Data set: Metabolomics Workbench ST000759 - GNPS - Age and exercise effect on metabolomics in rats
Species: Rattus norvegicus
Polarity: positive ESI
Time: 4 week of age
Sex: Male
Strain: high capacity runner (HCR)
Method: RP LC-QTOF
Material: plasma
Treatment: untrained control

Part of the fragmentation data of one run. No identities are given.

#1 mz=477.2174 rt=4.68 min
417.1581,100
361.0988,32
335.1767,52
305.0309,15
279.1125,26
271.2042,15
243.1780,5
223.0518,12
215.1427,9
159.0785,5

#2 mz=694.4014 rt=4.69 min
694.3997,100
622.3101,1
621.3130,17
579.5351,9
565.2484,1
509.1852,3
279.1118,1
74.0979,11

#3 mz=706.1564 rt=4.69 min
646.3038,100
645.3018,30
644.2903,25
621.3177,18
621.2878,11
432.0695,6
373.0927,7
359.0750,7
357.0652,12
86.0945,10

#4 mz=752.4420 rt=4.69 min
752.4438,100
735.3849,2
621.3074,3
184.0729,3
132.1380,75
132.1154,3
86.0983,3

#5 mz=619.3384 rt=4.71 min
431.1272,100

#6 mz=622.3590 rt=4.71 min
566.2520,81
565.2493,16
510.1896,100
509.1869,40
454.1278,33
453.1246,17
336.1819,21
280.1184,17
279.1153,18
223.0524,20

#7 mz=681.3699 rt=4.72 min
681.3745,10
621.3099,100
565.2483,45
509.1853,40
453.1233,14
335.1776,14
279.1146,9
271.2061,8
223.0516,6

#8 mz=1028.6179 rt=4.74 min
1028.6167,13
638.3394,38
621.3121,100
565.2482,7
509.1870,4

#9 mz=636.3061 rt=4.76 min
636.3015,11
621.3286,9
621.3086,23
619.4810,4
619.2925,100
565.2532,5
522.9471,5
509.1890,16
507.1598,14
430.3774,8

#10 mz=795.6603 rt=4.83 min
795.6688,69
778.6420,36
736.4692,4
612.4771,3
483.3539,100
291.2166,4
233.1752,6
175.1325,8
117.0909,4

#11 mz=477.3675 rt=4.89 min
417.1584,100
361.0942,29
335.1786,49
305.0354,10
279.1133,21
271.2039,12
243.1736,4
223.0518,13
215.1421,8
59.0623,19

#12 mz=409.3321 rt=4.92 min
409.3319,45
392.2912,75
280.1610,14
262.1510,6
177.0916,6
168.0400,11
167.0356,15
150.0264,49
149.0231,100
113.1340,6

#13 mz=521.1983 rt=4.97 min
521.1976,76
417.1593,100
361.0934,9
305.0338,6
228.9997,6
210.9944,4
165.0326,4
147.1164,3
147.0213,13

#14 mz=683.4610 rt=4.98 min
683.4612,100
623.4132,2
623.3163,14
623.2858,4
623.1863,3
621.3185,3
610.2797,5
545.2770,3
511.1933,2
59.0632,5

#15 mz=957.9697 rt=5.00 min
957.9673,100
952.6361,11
952.6208,3
952.2972,24
946.6190,5
459.2907,2
331.1747,2
309.2803,35
133.0826,2
131.0677,3

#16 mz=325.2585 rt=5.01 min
325.2540,42
307.1827,14
265.1236,22
238.1498,19
226.1785,18
223.1055,18
208.1689,25
127.0868,16
88.1115,100
85.0452,14

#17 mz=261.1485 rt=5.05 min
201.1120,43
201.0580,81
160.0327,29
159.0362,29
141.0417,100
140.9959,27
140.9884,27
99.9770,57
98.9757,95
88.1142,29

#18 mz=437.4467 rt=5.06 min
437.4456,53
420.3290,14
392.2894,100
377.3002,23
350.3425,17
350.1816,13
280.1626,17
150.0276,48
149.0228,88
88.1137,50

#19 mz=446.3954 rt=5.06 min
429.3733,55
428.3911,36
418.3752,4
308.3015,4
205.1220,5
165.0904,100
137.0977,4

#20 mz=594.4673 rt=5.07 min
594.4608,100
559.4610,3
549.3251,7
487.0650,5
445.3607,5
414.2866,1
184.0715,6
125.1343,3
100.1179,5
88.1103,6

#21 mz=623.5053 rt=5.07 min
623.5065,100
606.4195,6
606.3223,61
567.2681,5
550.2761,7
549.2473,7
511.1940,11
494.1972,15
493.1943,4
223.0546,4

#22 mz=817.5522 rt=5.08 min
817.5507,100
800.5160,10
744.4609,21
688.3959,47
632.3341,12
576.2759,5
526.2900,7
470.2298,10
219.1742,18
179.1070,6

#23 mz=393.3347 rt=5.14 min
393.3347,96
281.1659,11
280.1621,8
169.0389,10
168.0357,12
167.0333,13
151.0278,54
150.0262,99
149.0225,100
71.0863,6

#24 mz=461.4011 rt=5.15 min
443.3395,29
429.3710,63
419.3600,25
416.2108,25
415.3655,25
327.3215,39
270.3171,100
177.0949,18
120.0871,24
59.0636,18

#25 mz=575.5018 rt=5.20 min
575.5030,100
515.4002,1
492.2869,2
413.2561,1
395.2689,1
291.2000,1
263.2390,1
239.2381,2
165.0796,1
59.0631,1

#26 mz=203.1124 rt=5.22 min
203.1135,32
185.0426,15
143.0539,97
102.0912,15
101.9496,15
101.0091,98
82.9978,100

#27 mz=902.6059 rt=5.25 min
885.5491,18
625.5199,100
339.2896,5

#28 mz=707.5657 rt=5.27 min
707.5685,100
705.2993,1
648.4969,18
634.3428,1
587.4670,1
524.5039,14
500.4631,1
494.4865,2
220.1805,1
184.0751,2

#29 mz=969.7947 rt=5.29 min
969.7966,100
952.7709,30
657.4807,82
349.2605,3
291.2172,3
233.1778,6
175.1328,6
117.0909,3

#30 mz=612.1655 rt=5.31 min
612.1657,98
595.1361,29
373.0780,10
355.0698,100
299.0588,11
297.0823,57
281.0506,99
266.9977,9
223.0632,31
207.0334,12

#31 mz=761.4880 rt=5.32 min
744.4874,13
744.4500,23
688.3983,36
632.3250,25
620.5087,13
614.1790,23
576.5029,17
575.4948,15
219.1736,100
184.0707,12

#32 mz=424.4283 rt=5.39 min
424.4253,70
407.3334,51
364.2555,11
337.2527,10
325.2922,6
239.1481,100
177.1143,7
133.0858,16
89.0575,11
59.0624,76

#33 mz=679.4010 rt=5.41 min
677.2108,13
661.5864,6
661.5048,9
621.3542,19
619.1859,100
618.2007,29
617.1935,14
184.0723,22
59.0625,47

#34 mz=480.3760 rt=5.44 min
463.3760,18
462.3700,9
438.3746,23
434.3801,24
434.3595,13
420.3578,50
392.3755,14
364.3326,14
89.1151,39
88.1121,100

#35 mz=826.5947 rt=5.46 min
808.5834,79
767.4606,91
643.4663,100
621.4694,5
436.3428,11
391.2827,7
184.0712,20
146.9812,4

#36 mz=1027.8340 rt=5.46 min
1027.8329,100
1010.8076,17
715.5184,69
637.4609,4
469.3601,6
349.2570,4
291.2123,5
233.1724,5
175.1337,5
117.0948,5

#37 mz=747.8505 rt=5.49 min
747.8522,100
742.5500,5
742.5119,10
742.1772,21
689.5724,13
689.5471,13
310.2769,5
309.2780,69
184.0715,16
89.0618,4

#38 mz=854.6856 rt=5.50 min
837.5577,24
836.6100,8
796.5588,10
794.5120,11
577.5196,100
447.3465,20
429.3745,12
391.2876,52
184.0738,40
149.0251,9

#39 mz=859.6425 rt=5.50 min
469.3662,11
469.3304,17
413.2683,100

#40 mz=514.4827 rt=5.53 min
514.4860,100
454.3757,2
413.2798,3
413.2606,3
133.0895,6
119.0845,3
100.1143,4
88.1142,56

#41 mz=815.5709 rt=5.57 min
803.5460,16
798.5561,18
757.5549,91
756.4468,24
752.5347,19
728.5217,27
632.4765,31
233.1913,34
219.1749,100
184.0724,33

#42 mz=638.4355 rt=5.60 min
638.4317,100
621.3091,54
565.2491,9
509.1864,10
453.1163,2
335.1752,3
279.1149,2
223.0497,2
88.1127,24

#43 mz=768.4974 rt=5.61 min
768.4984,100
766.0485,1
709.4188,19
585.4326,1
547.4733,1
361.2706,2
219.1767,1
185.0770,1
184.0730,15
162.9562,2

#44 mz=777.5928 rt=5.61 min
777.5891,100
752.5152,8
718.4516,51
717.4452,6
616.1763,8
594.4559,50
593.4493,6
572.4764,5
184.0719,38
146.9825,3

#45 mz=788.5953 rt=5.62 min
788.5950,36
730.5400,100
184.0735,16

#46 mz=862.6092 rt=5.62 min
862.5981,33
804.5514,100
184.0727,10

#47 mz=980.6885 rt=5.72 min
980.6824,100
977.5385,1
972.1685,11
927.4767,1
807.5093,1
756.5508,1
614.2760,1
331.1709,1
309.2794,16
133.0821,1

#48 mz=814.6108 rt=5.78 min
756.5548,100
755.4639,8
631.4700,7
184.0732,14

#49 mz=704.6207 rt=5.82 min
702.3368,4
686.5701,11
185.0761,43
184.0731,100
125.0000,6

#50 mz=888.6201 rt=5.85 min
830.5699,100
628.5399,32
627.5383,6
184.0733,9

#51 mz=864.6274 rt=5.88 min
864.6174,28
806.5714,100
184.0733,10

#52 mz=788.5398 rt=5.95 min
730.5912,20
730.5430,11
729.5004,24
728.5209,18
647.5031,100
605.5098,20
603.5363,78
599.5063,25
502.3320,6
184.0741,32

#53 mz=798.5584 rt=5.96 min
798.5649,100
768.5426,2
767.5413,2
766.5400,2
740.5573,3
739.4922,10
615.4979,9
391.2854,11
184.0730,2
149.0242,2

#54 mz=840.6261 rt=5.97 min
782.5714,100
781.4747,11
657.4868,9
184.0737,21

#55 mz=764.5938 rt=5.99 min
706.5397,21
623.5049,100
579.5356,5
337.2738,8
184.0733,12

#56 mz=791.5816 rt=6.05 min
791.5770,100
754.5367,10
733.5563,72
732.5504,4
650.5255,9
405.3889,3
404.3918,3
370.3549,7
369.3515,7
184.0728,22

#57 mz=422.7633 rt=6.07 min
422.7653,29
419.2579,8
367.1956,100
295.1931,4

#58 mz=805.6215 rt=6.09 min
805.6203,100
787.6067,1
782.5677,5
746.4764,4
718.5995,1
622.4941,4
621.4808,1
184.0733,26

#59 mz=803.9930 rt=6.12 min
784.5765,49
783.5762,100
782.5720,69
745.4742,3
185.0769,5
184.0729,46

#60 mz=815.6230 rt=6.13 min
807.5743,91
806.5704,100
184.0730,17

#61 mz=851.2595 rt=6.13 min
851.2512,100
816.2128,13
446.1216,10
445.1235,7
372.1043,11
371.1018,15
356.0683,16
355.0716,20
341.0161,6
281.0508,6

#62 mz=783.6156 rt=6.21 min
781.0743,15
497.3423,3
496.3386,3
185.0748,38
184.9626,3
184.0725,100
124.9998,10
86.0979,4

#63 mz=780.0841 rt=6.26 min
760.5768,51
759.5740,100
758.5695,75
721.4777,13
597.4861,11
185.0765,6
184.0735,46

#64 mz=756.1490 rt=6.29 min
185.0783,6
184.0728,100
125.0032,7
86.0950,5

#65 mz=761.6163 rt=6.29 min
759.1496,4
187.0811,5
186.0779,36
185.0762,47
184.0734,100
124.9995,3

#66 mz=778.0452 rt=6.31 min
778.0445,100
759.5771,2
758.5646,4
649.9217,4
575.5067,3
503.3356,3
502.3278,11
479.3332,4
478.3275,10
184.0722,3

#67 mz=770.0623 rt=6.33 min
770.0610,34
759.5734,97
758.5707,100
722.4819,13
721.4808,16
598.4865,10
597.4841,14
580.5395,28
502.3232,3
184.0727,34

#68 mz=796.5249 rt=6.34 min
785.5937,5
784.5867,7
779.5645,19
737.4521,16
580.5389,100
579.5348,15
184.0730,72

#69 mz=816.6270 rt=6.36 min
758.5698,100
184.0730,14

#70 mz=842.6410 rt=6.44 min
784.5856,100
783.4943,11
659.5014,9
184.0731,11

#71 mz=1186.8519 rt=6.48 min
1186.8578,100
831.5714,7
830.5767,9
809.5867,6
808.5820,10
806.5668,11
784.5880,9
758.5725,6
754.5843,5
731.6003,5

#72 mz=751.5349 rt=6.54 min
610.5278,100
388.2801,10
387.2815,26
386.2741,18
385.2766,7
366.2675,10
365.2672,12
364.2630,7
185.0771,9
184.0725,48

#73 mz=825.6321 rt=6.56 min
818.5610,8
769.3967,4
767.5777,100
766.5766,6
186.0768,3
185.0749,7
184.0730,39

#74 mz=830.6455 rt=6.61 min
772.5861,100
771.4932,11
647.5007,8
184.0734,14

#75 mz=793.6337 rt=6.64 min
735.5705,62
734.5652,10
652.5388,9
185.0751,14
184.0727,100

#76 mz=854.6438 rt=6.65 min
796.5880,100
184.0732,13

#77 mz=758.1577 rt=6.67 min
184.0737,100

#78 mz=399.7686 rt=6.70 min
399.7686,38
321.2109,100
320.1882,6
295.2006,29
166.0707,6
163.0164,6
162.9444,6
86.0962,3

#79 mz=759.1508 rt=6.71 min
185.0751,9
184.0729,100

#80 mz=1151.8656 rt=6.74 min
1151.8597,68
783.5757,48
782.5728,75
782.5463,13
761.5958,58
761.5703,35
760.5875,100
723.4698,7
599.5114,6
184.0759,14

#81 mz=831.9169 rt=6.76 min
812.6068,39
811.6028,100
810.5950,87
185.0755,4
184.0729,50

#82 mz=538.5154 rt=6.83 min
538.5206,18
521.1359,10
520.5096,100
505.1069,20
417.0320,15
328.9617,9
283.0476,29
282.0532,10
281.0522,21
264.2686,66

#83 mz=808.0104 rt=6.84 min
788.6098,41
787.6056,100
786.6044,67
185.0757,5
184.0738,38

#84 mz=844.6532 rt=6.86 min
844.6559,23
786.6015,100
184.0724,12

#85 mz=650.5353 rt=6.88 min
650.5364,41
633.5126,12
633.4891,4
615.4977,60
339.2892,100

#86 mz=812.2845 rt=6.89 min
186.0767,6
185.0757,22
184.0726,100
124.9991,4

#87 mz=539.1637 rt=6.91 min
539.1653,100
522.1335,22
506.1067,30
418.0345,11
329.9601,7
284.0482,18
283.0491,24
282.0535,20
281.0499,12
147.0667,5

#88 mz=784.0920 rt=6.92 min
782.5612,7
780.5513,6
762.5784,3
185.0753,7
184.0733,100
124.9997,3

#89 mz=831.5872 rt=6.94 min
831.5823,100
811.6176,6
811.5950,5
810.5991,10
786.5964,9
772.4767,3
744.5697,7
603.5339,11
506.3565,3
184.0725,8

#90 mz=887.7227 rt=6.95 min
887.7142,7
788.6096,4
787.5967,5
786.6003,100
184.0733,10

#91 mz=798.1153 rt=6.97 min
787.5970,100
786.6006,76
750.5133,10
749.5092,12
626.5167,8
625.5144,9
603.5366,4
502.3297,4
184.0727,46

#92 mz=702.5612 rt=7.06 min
684.5344,6
561.5234,50
462.2954,4
436.2805,6
390.2767,55
364.2607,31
339.2892,65
313.2737,100
292.2997,3

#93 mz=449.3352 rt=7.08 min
449.3417,100
350.3373,3
59.0632,69

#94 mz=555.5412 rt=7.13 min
555.5489,23
537.5369,100
535.5267,9
519.5267,10
284.2845,5
283.2834,3
267.2809,7
266.2755,22
265.2723,34
264.2683,13

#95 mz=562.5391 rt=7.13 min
562.5428,100
545.4544,5
527.4868,3
527.4505,12
527.4279,3
517.4630,59
377.3266,4
201.0887,3
195.1225,26
133.0860,5

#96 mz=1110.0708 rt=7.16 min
1110.0829,100
835.6362,12
834.5859,30
833.6055,6
822.5905,6
812.6138,6
786.6057,8
762.6134,15
558.5446,60
534.5304,6

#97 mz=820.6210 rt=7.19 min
820.6254,100
762.6020,76
184.0736,21

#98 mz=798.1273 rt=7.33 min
789.6257,18
788.6197,32
785.5882,64
784.5832,100
762.5991,19
751.5274,11
726.5171,11
725.5109,17
656.5667,17
184.0726,72

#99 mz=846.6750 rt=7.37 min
846.6667,22
788.6165,100
184.0736,11

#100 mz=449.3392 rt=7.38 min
449.3383,100
59.0629,70

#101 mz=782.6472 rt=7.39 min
764.6418,24
723.4956,14
641.5785,84
640.5720,11
639.5692,6
602.5868,15
599.4991,9
264.2693,6
184.0727,100

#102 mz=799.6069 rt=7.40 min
788.6168,60
781.6601,4
751.5275,7
627.5338,5
392.2895,4
391.2847,4
184.0733,100

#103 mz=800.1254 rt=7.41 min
789.6221,100
788.6191,99
787.5914,4
752.5254,13
751.5373,5
751.5200,7
628.5372,7
627.5364,10
185.0770,3
184.0729,83

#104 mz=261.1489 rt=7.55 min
219.0980,26
201.1058,99
201.0437,16
200.0643,33
177.0765,31
141.0377,21
141.0004,28
139.9970,21
99.9799,87
98.9771,100

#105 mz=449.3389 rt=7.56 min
449.3381,100
419.3100,11
350.3421,3
59.0630,53

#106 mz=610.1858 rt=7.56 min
610.1834,100
575.5025,11
415.0345,5
400.9846,7
355.0703,58
337.2721,7
313.2738,7
281.0516,11
266.9992,10
221.0838,11

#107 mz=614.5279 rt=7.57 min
614.5269,100
579.5138,7
359.0716,7
358.0777,6
357.0639,9
355.0632,7
296.9945,7
281.0283,7
149.0611,6
100.1124,19

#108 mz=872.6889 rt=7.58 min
872.6854,54
814.6330,100
813.4952,4
309.2775,3
184.0733,11

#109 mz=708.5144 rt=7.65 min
708.5106,100
663.4528,63
607.3917,30
567.5580,3
551.3290,20
495.2675,18
439.2038,3

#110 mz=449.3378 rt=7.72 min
449.3383,100
419.3388,3
419.3118,2
410.3286,2
350.3470,3
59.0629,65

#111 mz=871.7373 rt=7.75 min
871.7397,20
813.6858,100
184.0731,15

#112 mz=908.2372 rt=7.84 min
908.2355,100
519.1392,2
445.1201,11
429.0910,6
371.1022,18
355.0715,16
341.0181,5
297.0836,1
281.0508,4
266.9987,2

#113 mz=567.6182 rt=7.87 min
567.6229,100
549.5162,6
480.3889,11
430.3749,13
413.2656,16
125.1352,4
88.1133,98
59.0618,13

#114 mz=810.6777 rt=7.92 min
792.6727,86
751.5822,28
751.5237,12
669.6115,45
630.6212,37
627.5903,12
627.5453,10
612.6113,9
264.2695,8
184.0740,100

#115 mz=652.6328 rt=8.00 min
634.6077,67
617.5748,33
617.5409,49
491.4150,29
463.3844,100
396.3267,69
355.2854,63
337.2684,43
311.2947,38
297.2682,68

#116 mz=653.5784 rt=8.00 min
635.6243,39
635.5895,52
618.5708,38
464.3795,22
356.3344,10
355.3240,19
355.2854,29
88.1135,14
59.0635,100

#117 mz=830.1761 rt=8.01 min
824.6677,80
823.6653,100
777.5951,12
776.5920,14
765.6089,10
764.5901,23
652.5976,12
641.6006,8
640.6077,9
184.0724,21

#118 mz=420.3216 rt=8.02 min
420.3200,100
411.3139,18
403.1528,6
337.1882,8
325.0383,11
313.0025,4
264.2664,8
222.0152,4
162.9470,10
149.0266,6
